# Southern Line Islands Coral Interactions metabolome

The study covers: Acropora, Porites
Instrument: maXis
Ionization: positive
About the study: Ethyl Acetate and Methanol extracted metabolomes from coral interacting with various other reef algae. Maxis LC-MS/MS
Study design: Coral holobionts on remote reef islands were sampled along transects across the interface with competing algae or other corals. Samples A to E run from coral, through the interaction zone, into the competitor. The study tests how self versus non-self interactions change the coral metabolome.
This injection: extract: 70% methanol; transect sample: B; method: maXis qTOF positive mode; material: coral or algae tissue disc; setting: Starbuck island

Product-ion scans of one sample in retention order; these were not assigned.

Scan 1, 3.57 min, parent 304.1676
53.9069=5
144.0800=13
159.0933=100
161.0972=29
170.0579=36
172.1094=22
177.0508=39
188.0622=33
220.8682=38
222.9080=26
238.8715=36
245.8931=23
269.9274=32
271.8996=38
288.1990=36

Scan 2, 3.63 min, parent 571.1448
49.9940=34
166.0507=38
168.0680=39
169.0703=28
181.0483=36
182.0513=38
242.1433=29
316.0790=40
327.0338=34
353.0332=100
354.0209=29
363.1289=36
383.2304=36
393.1320=53
415.3806=49
445.1519=37
446.2066=42
446.7449=36
461.4153=36
469.1691=36
472.5682=42
482.5067=66
489.8137=44
510.2687=33
514.2555=36
520.7712=43
555.1130=36
569.3040=43

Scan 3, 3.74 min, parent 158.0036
88.9619=36
96.9939=36
98.9562=39
103.9741=42
106.9615=89
106.9915=49
112.1117=41
115.9648=100
116.9747=30
120.9386=32
124.9757=42
125.9561=36
126.0343=39
128.9446=33
133.9787=56
134.8418=12
134.9412=29
142.9859=45
143.0859=38

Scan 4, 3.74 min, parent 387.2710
101.9866=32
125.0664=40
128.1683=49
149.0198=38
156.8665=52
176.8792=36
178.1176=28
180.0701=45
205.1282=100
206.1375=43
216.8994=40
222.9711=47
232.0160=50
255.0412=21
263.1531=38
267.0972=38
268.9220=47
278.1190=35
309.8732=45
314.8477=36
315.8905=67
319.8365=59
327.2078=33
336.9170=48
341.2088=50
352.8249=58
360.0736=36
368.8741=34

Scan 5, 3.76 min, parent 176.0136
89.0342=5
94.9001=52
115.9630=49
120.0777=25
120.9517=47
122.9453=26
125.9829=36
129.0667=42
131.0620=40
133.9787=57
137.9613=44
138.9473=71
140.0687=41
142.9812=57
154.0597=16
156.9644=100
158.9650=44
159.0930=47

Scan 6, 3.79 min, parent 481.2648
127.0914=11
138.0527=17
139.0038=16
155.0794=12
157.1011=14
166.0490=14
168.0685=10
189.0880=14
194.1188=12
233.0452=9
243.0529=16
247.0754=11
257.1183=6
300.0551=17
301.8022=2
340.8490=11
348.8958=11
358.9608=11
359.0098=11
359.9646=13
367.2669=3
378.8652=10
387.0995=9
398.1581=7
445.5196=14
451.0951=16
472.9731=15
481.2629=100

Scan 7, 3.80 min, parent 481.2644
120.0820=5
155.0915=5
166.0564=7
209.0165=6
209.0885=4
213.0936=5
225.9590=5
252.8778=7
261.8855=5
299.8545=5
303.8833=7
353.8573=6
360.8481=6
365.3653=7
381.0138=5
401.3449=7
402.8257=6
406.6779=5
416.7948=5
442.2018=8
447.6723=5
452.1855=7
459.1620=9
463.1842=5
477.6718=5
479.1084=6
479.2914=5
481.2620=100

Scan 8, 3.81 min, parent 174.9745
85.8838=4
92.8999=35
94.8961=33
116.9337=55
120.9516=33
122.9452=23
123.9470=36
128.1051=33
134.9388=38
138.9538=47
140.9298=31
140.9534=38
148.9420=44
156.9617=100
157.9683=23
166.9604=42
172.9621=43

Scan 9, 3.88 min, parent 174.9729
106.9909=27
110.9090=24
112.0038=22
116.9290=20
116.9764=24
120.9489=27
122.9514=22
138.9505=54
139.9503=29
140.1106=9
140.9506=27
146.0913=27
152.9272=7
156.9609=100
157.9701=26
161.0314=18
161.1051=19
163.1181=3
174.9731=43

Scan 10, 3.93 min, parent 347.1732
113.0577=64
125.9894=77
154.9192=8
159.0903=62
164.9220=49
166.0819=100
185.0048=33
185.1180=54
202.0936=74
204.0621=54
212.0024=87
212.9134=43
215.1439=72
230.1428=39
231.0404=74
237.1063=18
241.0610=79
242.9529=62
260.8910=57
270.1241=18
283.1132=98
284.1859=34
298.8969=90
300.9962=31
315.8971=77
317.1861=39
333.1967=8

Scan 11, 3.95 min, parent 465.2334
110.0702=39
119.0827=40
151.1432=38
178.0879=32
184.0442=32
185.1124=32
205.1295=23
212.9218=30
213.1627=40
217.1422=35
241.1967=39
261.1318=36
272.8359=25
277.1829=23
294.9284=33
304.1985=37
305.2860=34
319.2360=29
338.2656=49
340.9395=37
390.2293=29
393.1996=27
410.8460=25
412.2849=31
413.2823=26
413.4685=34
463.2389=25
465.2307=100

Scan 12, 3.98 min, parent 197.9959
96.9347=24
98.9756=23
104.0691=34
112.9579=26
116.9355=24
118.0768=28
120.9562=57
125.9288=32
134.9406=32
138.9500=100
138.9659=70
139.9504=26
139.9669=23
140.9570=26
145.0946=25
146.9756=59
150.9498=25
152.9494=23
156.9574=75
156.9810=32
157.9644=53
158.9624=46
162.9338=28
170.9388=22
174.9750=59
175.9757=30
176.9791=23
197.9999=25

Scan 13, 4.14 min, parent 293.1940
126.9675=27
153.0555=27
156.1391=28
170.9209=26
184.1172=34
193.1237=34
194.0850=95
196.0613=33
197.0827=29
211.1250=39
212.0958=95
213.0933=31
213.9425=34
217.9173=43
224.0269=33
230.1028=100
232.1337=39
233.8685=39
234.8863=48
234.9168=38
239.1014=32
240.8971=48
242.1253=45
247.1308=31
248.1121=100
249.9329=32
257.1073=30
282.9355=40

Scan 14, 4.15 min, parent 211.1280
97.9665=50
98.9559=40
106.9602=59
107.0899=63
116.9830=40
120.9930=40
124.9504=45
124.9704=50
130.9592=51
133.9807=61
134.9386=57
135.0542=46
146.0459=56
150.9647=40
150.9965=45
152.9152=23
157.0532=100
164.9371=44
168.9231=45
168.9515=38
168.9748=40
186.9612=23
187.0592=52
187.0864=67
194.9120=32
195.0843=35
199.0884=54
209.2033=37

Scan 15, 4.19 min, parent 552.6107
126.0519=39
127.0859=100
155.0799=34
156.0769=30
195.1149=33
223.0955=33
272.1395=26
279.2015=27
315.0414=30
363.1121=27
376.9834=41
378.8407=41
384.8693=36
388.8742=34
396.2527=35
413.2097=36
436.4523=38
456.7718=33
458.8032=29
460.3478=32
472.8156=43
477.4144=43
490.0524=33
492.1299=31
495.2611=36
509.3977=28
514.3151=32
516.6740=29

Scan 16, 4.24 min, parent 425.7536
129.0687=47
139.0738=62
144.0777=79
147.1279=44
151.0308=70
155.0491=61
177.1252=62
245.1137=50
247.0996=50
263.0395=62
265.1096=80
285.1092=53
294.9354=39
296.8767=80
316.2224=42
322.8901=47
331.1831=52
341.9168=100
342.3672=76
356.8471=71
361.1312=50
362.2024=61
373.1172=68
374.2253=94
379.1429=50
387.8505=65
394.2148=65
424.1897=59

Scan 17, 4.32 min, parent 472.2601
124.0821=27
134.0891=21
155.0963=28
164.9194=27
177.1067=24
248.0487=20
275.0929=24
281.0405=27
287.9022=27
289.1362=22
295.1646=24
335.9125=21
341.9807=27
342.8758=29
350.8786=22
360.3237=29
374.8572=22
377.8343=23
389.8917=27
392.1824=25
401.8268=31
410.8989=22
411.0355=22
426.8752=22
430.8693=22
436.8351=28
438.3674=32
472.2574=100

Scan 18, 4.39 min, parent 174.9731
73.9594=23
104.9973=18
116.9314=39
116.9766=20
119.0176=15
120.9537=14
122.9472=21
134.9422=22
138.9507=100
140.9556=11
143.9046=3
150.9550=21
155.9527=24
156.9626=38
170.9600=16
174.9729=20

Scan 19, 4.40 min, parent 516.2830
133.0836=71
135.0034=46
159.0902=39
177.1067=44
223.0539=40
226.1293=73
311.2165=39
327.2036=100
337.1503=39
355.6601=39
365.1480=40
368.1742=49
394.8633=48
418.2299=45
428.9214=64
429.2825=38
438.0756=41
444.8882=41
451.0900=48
452.3247=40
467.8818=43
476.0059=41
479.8967=48
490.8592=40
493.8492=50
495.8106=49
514.2385=49
516.2826=43

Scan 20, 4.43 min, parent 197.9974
47.0467=65
100.9359=36
109.0141=47
116.9314=36
116.9702=31
120.9542=87
122.9465=100
128.9647=33
133.9370=53
134.0937=35
136.9460=41
137.0602=42
138.9516=69
138.9570=32
138.9663=84
140.9608=53
150.9501=42
156.9629=77
157.9725=34
158.9646=37
166.9782=55
168.9645=43
169.0784=36
171.8016=5
174.9874=79
176.9778=38
184.9663=47

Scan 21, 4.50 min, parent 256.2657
101.9501=96
103.8764=5
117.0583=30
135.1119=30
142.9188=23
144.0251=34
146.0698=14
147.9110=9
151.0135=4
158.1049=33
158.9294=36
163.0585=30
175.9851=11
179.0294=39
194.9063=41
197.0965=24
198.9238=100
206.9264=34
207.0782=38
216.9545=24
218.9379=32
225.1035=35
234.9483=43
235.9366=11
236.9252=30

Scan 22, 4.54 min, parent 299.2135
115.0578=38
128.0688=34
142.1205=32
177.1171=33
184.1108=100
185.1183=72
186.1226=43
196.0306=36
196.1102=68
198.1279=43
199.1338=33
200.1316=29
209.1510=36
212.1071=33
213.1077=38
224.1311=44
226.1577=60
227.1192=42
230.9359=29
235.1638=38
238.1554=32
242.1437=33
244.9142=30
248.9332=32
254.1899=66
255.1913=30
281.2037=35
299.2132=82

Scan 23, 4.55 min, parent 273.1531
67.0491=33
107.0837=35
117.0734=35
128.9217=46
132.9368=31
137.0181=32
139.0784=35
146.1035=36
157.1040=30
158.0574=34
159.1102=41
167.0321=34
172.9330=33
185.1151=58
187.1463=31
190.9420=42
194.9258=41
195.0342=36
198.9280=30
210.1024=35
210.9225=31
215.0823=35
220.9363=48
234.9472=100
243.9184=32
251.1805=39
257.0885=32
257.1401=46

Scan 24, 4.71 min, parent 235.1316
111.0414=79
131.0823=58
136.9181=81
139.0196=100
154.0224=65
157.0009=72
158.0326=46
166.9371=47
180.9282=67
182.0114=28
184.8256=67
187.1138=74
196.1200=46
198.9315=26
212.8959=75
216.9313=63
216.9518=33
231.0676=58

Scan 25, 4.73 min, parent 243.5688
123.1151=41
127.0686=61
134.9364=49
139.0035=41
139.0692=44
139.1185=19
139.9932=49
140.1440=46
140.9155=24
146.0100=66
160.9838=47
163.0029=37
163.0715=29
177.1253=8
179.0004=40
182.0115=38
193.1683=47
196.0058=43
199.1055=42
206.1087=29
207.1416=42
208.9301=39
210.1287=9
225.0622=18
225.1159=51
226.1684=100
227.0403=34
230.9407=61

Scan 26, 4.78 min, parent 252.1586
105.0707=37
130.0089=48
133.0999=54
155.8085=10
157.0206=43
161.0242=40
175.9880=43
180.9175=39
194.9038=50
194.9538=25
198.9313=26
200.9323=51
204.0763=29
205.0356=40
212.1460=41
214.9570=39
216.9401=42
217.9468=25
218.0614=51
226.1533=34
228.9516=11
233.1721=35
234.9492=100
235.1885=5
235.9706=28

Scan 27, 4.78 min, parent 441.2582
189.1176=52
220.0676=45
244.1301=74
280.2036=50
282.1427=74
282.2063=65
294.8706=53
297.1204=56
299.1378=58
326.2748=47
331.2231=50
333.9019=92
341.9476=100
355.0486=73
359.3898=55
360.0882=71
364.8439=79
372.1104=100
380.1856=58
389.3652=68
390.1707=65
401.4362=48
402.1225=63
409.1014=47
421.2149=66
438.7550=73
439.2477=55
441.2611=69

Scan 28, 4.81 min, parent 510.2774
103.0383=34
150.0929=34
203.0509=36
209.1169=36
243.1699=32
277.1812=25
285.8523=30
303.1822=32
310.8547=30
321.2219=32
364.3152=30
382.8569=49
394.1751=31
403.4283=50
422.1178=29
429.0818=31
450.2060=28
453.9768=31
454.7787=39
455.2542=32
456.2315=32
492.2578=30
492.8586=36
507.2927=87
507.8039=38
508.2122=27
508.2570=42
510.2769=100

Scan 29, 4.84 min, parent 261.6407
109.0657=97
120.9555=77
124.9701=79
129.0502=68
137.1343=64
151.0720=71
154.0689=79
183.0623=65
185.0633=92
185.9144=70
186.9036=77
188.1110=77
189.9171=68
193.9235=59
194.9421=62
198.1006=67
201.0305=65
201.9147=65
204.1183=92
205.1326=65
214.9155=80
218.9405=68
223.9546=80
226.9225=100
227.1144=73
236.9462=64
237.1086=62
243.1228=62

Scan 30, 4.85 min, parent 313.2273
58.0581=21
131.9812=22
133.0995=21
139.0757=20
184.1099=20
186.1297=23
196.1305=24
197.1157=18
198.1262=17
204.1410=23
206.9805=19
212.1443=18
212.9197=21
238.1150=17
250.9529=18
255.1862=20
257.0975=19
262.1873=18
266.0463=18
267.9033=19
268.2060=54
269.2080=25
284.1313=19
286.9160=21
295.9165=20
296.2384=18
296.9166=17
313.2247=100

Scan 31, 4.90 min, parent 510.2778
118.0942=15
120.0795=18
210.1167=23
219.1028=23
268.1741=15
278.8754=18
288.1314=22
292.0129=24
311.1107=19
320.1915=16
356.9595=19
364.1441=18
367.1241=15
375.1033=23
376.2915=27
383.1371=18
394.8192=20
404.7884=26
431.8566=22
456.2439=19
463.9929=16
476.3011=28
491.2378=24
493.9812=24
507.7811=17
508.2028=16
508.2870=23
510.2762=100

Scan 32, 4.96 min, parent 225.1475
67.9075=20
95.0860=21
101.9514=33
104.9577=34
111.0392=19
114.9545=20
119.0827=24
120.0796=20
122.9472=18
123.0818=16
128.0621=20
128.9104=17
130.9477=17
138.9613=100
139.9674=16
140.9555=16
140.9768=16
141.0737=20
141.9568=16
144.0634=22
156.9739=66
157.9749=22
166.9580=17
174.9806=17
179.0668=21
184.1035=15
197.9134=16
198.1403=15

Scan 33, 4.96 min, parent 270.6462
95.0860=45
106.0727=62
108.0912=44
109.1076=47
113.9852=49
121.1013=54
145.1020=45
181.0619=45
186.9258=52
187.1000=57
191.0768=100
211.1076=95
214.1114=47
221.9404=50
222.1302=43
226.1321=59
229.1713=42
231.1370=48
231.1733=44
244.9454=50
253.1329=97

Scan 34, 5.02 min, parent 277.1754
89.9557=46
96.9957=42
149.0414=39
150.0661=48
160.0834=45
173.0902=55
173.1085=27
184.8878=36
185.0773=35
193.0547=37
198.9397=29
199.9354=32
216.9371=71
220.9069=30
222.9439=36
234.9522=100
238.9118=37
239.9158=43
252.9250=45
253.9262=39
259.1288=22
275.1390=35

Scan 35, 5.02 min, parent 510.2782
101.0619=84
123.0421=80
140.1486=78
147.0627=73
164.9193=75
175.1071=85
176.9663=73
188.9150=60
229.0087=75
234.0817=80
237.0633=80
243.1048=75
250.1691=85
251.1996=60
291.1534=60
325.1653=82
331.2085=62
333.1312=80
345.1017=89
346.0748=71
383.0714=69
391.3352=67
416.8064=100
444.9511=69
454.2400=69
456.2743=56
479.4650=73
510.2786=56

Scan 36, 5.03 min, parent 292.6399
107.0838=73
139.8942=59
160.1343=88
165.0676=59
170.0114=76
177.0854=68
188.0242=90
193.0906=61
199.0520=78
211.0152=58
214.1492=66
216.9107=80
217.0984=80
230.1940=73
231.1371=86
235.1264=76
235.1499=68
247.0871=66
249.2035=71
261.1642=100
262.1397=64
277.1301=83

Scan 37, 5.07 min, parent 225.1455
97.0661=41
98.9638=39
104.9584=44
115.0534=61
116.9688=39
120.9506=100
126.9643=95
134.9384=36
136.9691=38
138.9633=30
139.9646=62
140.9790=33
142.0421=44
148.9522=56
153.0726=40
156.9724=71
158.9946=22
163.9084=24
169.8840=47
173.1318=27
174.9226=49
174.9778=56
184.9757=47
196.1057=43

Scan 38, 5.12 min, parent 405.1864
116.0442=37
160.0381=89
165.0932=43
179.1228=39
182.1860=41
205.0270=37
205.1068=54
230.1336=52
231.1402=35
235.0542=44
251.0608=43
262.2525=100
263.2592=42
271.1423=46
301.8565=47
316.1553=46
323.1621=52
327.1136=45
342.1021=43
344.6508=36
350.0443=56
356.8848=38
359.3595=39
365.1214=47
368.0481=64
373.1750=37
403.2315=70
403.3087=36

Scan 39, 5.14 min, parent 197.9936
106.9892=22
107.0819=33
117.9324=30
119.0156=27
120.9533=100
121.0239=36
121.0633=32
121.9475=24
122.9490=66
123.0799=24
138.9491=84
138.9642=58
139.9509=27
140.9690=33
155.0717=25
156.9685=54
158.9675=36
160.0157=13
162.9598=30
174.9724=70
174.9899=50
176.9851=41
182.9419=21
184.8800=9
186.0130=22
192.9942=23
195.0875=22

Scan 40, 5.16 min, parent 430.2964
101.9263=57
107.0861=51
119.0808=48
133.1047=49
151.0849=70
151.9866=49
157.1012=56
158.0766=95
160.0334=51
161.1324=89
177.0434=76
194.1074=60
198.9850=48
199.1420=49
209.1335=90
213.1569=100
227.1815=58
227.9532=54
228.1516=52
240.1506=48
241.9615=58
255.1859=65
263.2535=55
295.1275=65
305.2173=55
319.2461=82
357.0435=57
391.9190=56

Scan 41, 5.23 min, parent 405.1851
90.0405=14
93.0685=14
105.0888=16
109.0305=15
131.0045=14
145.0586=14
171.1106=15
211.1448=15
254.1541=17
262.2513=42
263.2551=22
280.2653=23
286.2037=26
287.1994=14
290.1856=18
292.1589=17
293.8829=14
304.7155=19
306.1490=30
314.8888=15
333.0069=15
350.0411=100
351.0399=25
356.1436=20
356.6509=21
359.1436=16
361.3347=17
368.0479=23

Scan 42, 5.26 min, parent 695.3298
120.0490=19
157.1155=15
169.0861=17
221.1317=29
234.2217=16
260.1711=18
260.2353=23
282.1859=20
323.0760=14
342.9602=20
388.8113=16
405.2013=16
425.1863=17
437.2024=18
458.8499=25
462.7765=18
466.9993=15
467.2101=21
510.2783=21
527.4794=18
534.6946=15
555.7283=16
577.0912=20
589.1599=15
596.3950=15
600.7485=16
628.8876=23
695.3236=100

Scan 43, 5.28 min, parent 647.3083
123.0508=24
174.9595=19
176.9740=19
205.1950=17
234.0449=20
259.1382=17
262.2505=21
270.0681=30
271.0797=25
298.2705=21
303.0400=22
350.0357=31
351.0427=26
361.9446=20
368.0486=100
369.0521=18
370.0552=19
414.9632=17
428.2946=17
434.7861=20
437.2012=17
438.9212=26
522.5082=21
532.3037=23
538.8723=21
551.7656=23
597.5230=19
608.9086=22

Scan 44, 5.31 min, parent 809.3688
135.0517=41
163.0660=37
262.2585=49
278.8022=40
319.1736=51
350.0376=100
350.0773=50
352.0352=39
368.0443=40
374.2903=44
386.8862=47
454.1078=42
512.0864=40
513.0873=40
515.1136=36
529.3135=36
530.1012=59
546.9880=38
562.6748=50
620.5938=37
629.3213=66
631.8104=44
647.3175=66
669.0198=35
677.9455=42
684.2464=39
791.3409=54
809.3581=51

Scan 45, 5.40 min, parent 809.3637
262.2495=30
277.9323=27
288.0910=30
321.2575=25
323.1511=27
350.0388=64
351.0285=31
368.0457=76
398.1485=39
411.1890=38
424.0173=37
476.0973=38
476.8228=29
478.0667=24
509.3839=28
512.0332=31
512.0893=55
513.1116=32
518.7161=27
530.0972=100
532.1247=35
629.3218=29
630.3008=31
630.3458=30
668.7114=27
721.2418=34
767.7020=29
793.3528=27

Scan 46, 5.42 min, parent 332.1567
107.0816=44
121.0981=45
127.0326=53
135.0819=55
136.9272=100
145.1021=37
146.0362=37
154.9348=39
160.0178=58
174.9622=41
184.0767=56
188.1415=41
189.9559=56
201.0789=46
225.0320=58
230.9131=40
232.0063=37
232.9744=41
245.9838=34
251.1301=45
253.1623=49
256.9641=35
270.0911=40
273.1648=39
275.1290=36
278.8523=43
303.0055=46
316.9838=40

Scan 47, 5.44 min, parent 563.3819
120.9644=18
207.1440=18
231.0128=18
246.2334=19
251.1758=25
264.2706=23
265.0068=23
279.9734=19
281.1602=30
282.2760=23
283.0176=100
283.0545=20
284.0253=26
285.1895=25
302.2678=25
324.9962=20
335.1381=19
358.2657=22
399.4521=19
405.3212=21
415.8434=28
424.8249=21
431.4348=21
465.0139=22
467.1969=19
495.2029=26
508.8492=19
560.3734=19

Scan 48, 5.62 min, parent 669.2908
67.9125=12
103.0425=11
116.0421=11
133.1022=12
145.0471=14
145.1010=12
155.0889=11
163.1426=12
175.1520=11
175.8930=13
211.1425=11
215.1701=13
262.2512=11
275.2001=12
291.1128=12
298.2778=16
372.0102=12
382.0671=15
390.0319=100
390.0852=13
391.0423=21
408.1077=11
497.0348=12
534.2764=11
558.1244=12
589.9773=11
666.4496=30
667.4589=12

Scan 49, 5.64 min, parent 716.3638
97.1037=26
105.0689=25
108.0790=25
133.1001=26
151.1509=26
186.9861=26
224.9191=25
233.2150=26
245.1017=33
259.2429=70
261.0414=49
261.1324=26
261.2547=30
262.2493=57
263.2602=29
274.2548=37
275.2509=35
276.2688=100
277.2622=43
278.2704=25
292.2603=34
294.2837=62
310.2732=29
427.0773=30
445.0713=44
566.0339=26
685.0559=33
706.3118=32

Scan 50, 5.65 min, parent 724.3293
140.1438=9
175.1097=11
207.9844=7
265.0098=7
280.2468=9
281.2665=7
282.2797=7
302.2404=7
320.2538=9
321.0508=7
373.3864=8
387.0825=10
404.1924=7
417.2697=7
427.0609=45
428.0686=16
443.0244=9
445.0702=100
446.0750=39
459.2556=7
461.0398=7
465.6584=8
530.6888=7
572.0532=7
612.2333=7
612.6618=7
706.3074=10
707.3256=10

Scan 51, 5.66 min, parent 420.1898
97.0623=27
119.0849=27
123.0818=34
126.0363=26
140.0708=27
145.0491=27
157.8574=26
196.9597=26
205.0839=27
218.9793=27
233.1477=27
234.0969=27
251.0828=34
253.1180=30
262.2538=55
276.2675=74
277.1499=27
280.2596=33
300.3022=38
309.1621=32
322.9932=100
337.3183=26
350.0460=30
359.8500=31
361.2295=27
365.2049=32
366.0311=44
420.1836=42
